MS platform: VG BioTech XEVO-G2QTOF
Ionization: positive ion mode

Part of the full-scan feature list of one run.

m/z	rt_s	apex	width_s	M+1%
148.060	104	4.0e2	7	-
145.050	104	3.5e2	7	-
128.106	104	1.8e2	6	-
84.044	104	1.6e2	3	-
175.053	104	1.6e2	5	-
172.057	104	2.1e2	5	-
172.067	104	1.7e2	5	-
189.043	104	1.2e2	5	-
278.124	105	2.9e2	6	-
186.955	105	2.8e2	9	-
85.028	105	2.1e2	4	-
116.071	105	1.8e2	9	-
182.986	105	1.5e2	5	-
279.069	105	1.3e2	4	-
391.007	105	1.3e2	4	-
145.048	105	4.6e2	5	-
151.558	105	3.1e2	6	-
239.116	105	2.7e2	6	-
278.117	105	2.6e2	4	-
314.124	105	2.2e2	5	-
277.080	105	2.1e2	5	-
128.071	105	1.8e2	3	-
129.019	105	1.5e2	8	-
147.043	105	1.5e2	6	-
242.064	106	5.4e2	5	-
227.139	106	4.8e2	9	-
163.060	106	2.7e2	5	-
492.114	106	1.9e2	5	-
128.955	106	1.5e2	3	-
330.114	106	1.3e2	9	-
205.035	106	1.2e2	14	-
101.023	107	3.6e2	5	-
224.094	107	2.4e2	5	-
130.005	107	2.3e2	7	-
230.159	107	1.8e2	7	-
157.094	107	1.6e2	3	-
137.062	107	1.4e2	9	-
226.112	107	1.4e2	7	-
85.065	107	1.4e2	7	-
384.131	107	1.4e2	6	-
203.079	108	4.8e2	4	-
181.048	108	4.1e2	3	-
141.963	108	3.3e2	10	-
353.088	108	2.7e2	8	-
201.039	108	2.4e2	7	-
142.048	108	2.2e2	8	-
173.042	108	2.2e2	5	-
294.101	108	1.8e2	5	-
158.002	108	3.8e2	10	-
206.080	108	2.9e2	8	-
301.091	108	2.6e2	4	-
200.054	108	2.4e2	7	-
241.120	108	2.4e2	4	-
170.044	108	2.1e2	9	-
153.056	108	2.0e2	11	-
321.101	108	1.9e2	11	-
166.069	108	1.9e2	5	-
179.069	108	1.6e2	5	-
226.072	108	1.5e2	8	-
322.102	108	1.2e2	5	-
353.139	109	4.8e2	6	-
130.086	109	3.7e2	7	-
209.082	109	1.4e2	6	-
307.086	110	3.8e2	8	-
242.161	110	3.7e2	8	-
141.954	110	3.0e2	7	-
339.077	112	4.2e2	7	-
156.064	112	2.4e2	5	-
174.078	112	2.1e2	10	-
286.090	112	2.1e2	6	-
168.070	112	1.9e2	8	-
97.028	112	1.8e2	13	-
228.121	112	1.4e2	7	-
469.212	112	1.3e2	6	-
339.072	113	4.8e2	6	-
322.095	113	4.0e2	7	-
227.096	113	2.3e2	8	-
116.068	113	1.7e2	7	-
278.122	113	1.3e2	6	-
99.045	113	1.3e2	10	-
171.993	114	2.3e2	3	-
98.059	114	2.2e2	2	-
175.058	114	1.7e2	7	-
448.139	114	1.6e2	9	-
149.058	114	1.4e2	7	-
157.048	114	1.2e2	12	-
335.079	114	3.8e2	3	-
385.092	114	2.6e2	8	-
154.048	114	2.3e2	5	-
171.060	114	1.8e2	4	-
130.007	114	1.7e2	8	-
306.153	115	3.8e2	5	-
115.038	115	2.3e2	5	-
168.067	115	2.0e2	5	-
186.954	115	1.9e2	3	-
260.106	115	1.4e2	8	-
205.070	116	2.6e2	11	-
169.979	116	1.8e2	8	-
186.077	116	5.9e2	3	-
474.107	116	5.8e2	4	-
142.124	116	4.8e2	3	-
465.125	116	1.9e2	6	-
129.054	116	1.5e2	10	-
261.085	116	1.3e2	8	-
179.085	116	1.2e2	11	-
322.149	117	3.2e2	6	-
362.215	117	2.0e2	7	-
184.065	117	1.7e2	2	-
326.162	117	1.4e2	4	-
186.958	118	2.8e2	13	-
478.119	118	2.2e2	10	-
305.178	118	1.9e2	6	-
109.028	118	1.5e2	23	-
165.055	118	6.0e2	5	-
291.083	118	4.5e2	4	-
188.093	118	3.5e2	12	-
258.145	118	3.1e2	4	-
180.064	118	2.2e2	4	-
283.162	118	2.0e2	7	-
158.114	118	1.8e2	3	-
508.114	118	1.3e2	7	-
198.079	120	5.4e2	6	-
137.058	120	4.3e2	11	-
151.039	120	4.1e2	7	-
138.090	120	4.1e2	4	-
144.103	120	2.8e2	7	-
150.053	120	2.6e2	6	-
140.034	120	2.1e2	4	-
235.070	120	1.9e2	6	-
114.054	120	1.5e2	8	-
220.066	121	3.7e2	7	-
123.044	121	3.6e2	5	-
133.035	121	1.9e2	7	-
159.064	121	1.3e2	5	-
302.085	122	6.1e2	8	-
163.086	122	5.7e2	3	-
355.098	122	4.8e2	10	-
124.039	122	4.7e2	4	-
256.190	122	3.4e2	7	-
169.050	122	1.9e2	6	-
469.139	122	1.9e2	11	-
151.035	122	1.8e2	21	-
306.156	122	1.8e2	6	-
169.976	122	1.3e2	4	-
209.096	122	3.6e2	9	-
258.172	122	2.2e2	4	-
322.129	122	2.1e2	6	-
192.103	122	1.6e2	10	-
469.103	122	1.3e2	4	-
131.071	122	1.3e2	6	-
433.225	123	5.7e2	3	-
351.103	123	4.7e2	4	-
325.115	123	4.0e2	6	-
166.088	123	2.9e2	4	-
163.056	123	2.8e2	6	-
181.098	123	2.5e2	4	-
97.028	123	2.0e2	8	-
170.082	123	1.7e2	11	-
95.050	123	1.4e2	23	-
400.144	124	6.2e2	5	-
172.579	124	5.9e2	6	-
85.028	124	4.8e2	6	-
216.087	124	4.6e2	11	-
163.060	124	4.2e2	5	-
371.145	124	3.6e2	10	30
582.153	124	2.8e2	4	-
184.062	124	2.7e2	7	-
339.069	124	2.4e2	4	-
462.238	124	2.1e2	4	-
478.112	124	2.0e2	4	-
171.114	124	1.9e2	13	-
230.107	124	1.6e2	4	-
319.047	125	3.4e2	6	-
465.130	125	3.2e2	5	-
327.128	125	2.6e2	6	-
305.086	125	2.6e2	6	-
310.187	126	3.1e2	7	-
195.113	126	2.7e2	7	-
447.117	126	2.6e2	4	-
209.043	126	2.6e2	5	-
158.087	126	2.3e2	6	-
181.049	128	6.1e2	15	-
200.093	128	3.3e2	8	-
227.095	128	3.1e2	7	-
169.977	128	2.6e2	3	-
183.066	128	1.5e2	6	-
361.139	128	2.6e2	7	-
148.062	128	2.1e2	7	-
125.062	128	1.9e2	11	-
150.073	129	5.3e2	4	-
506.129	129	4.0e2	7	-
308.196	129	3.8e2	12	-
289.090	129	3.2e2	6	-
161.023	129	2.9e2	5	-
382.200	129	2.4e2	7	-
167.076	129	2.0e2	5	-
186.960	129	2.0e2	2	-
349.083	129	2.0e2	8	-
302.121	129	1.5e2	13	-
197.043	130	6.0e2	5	-
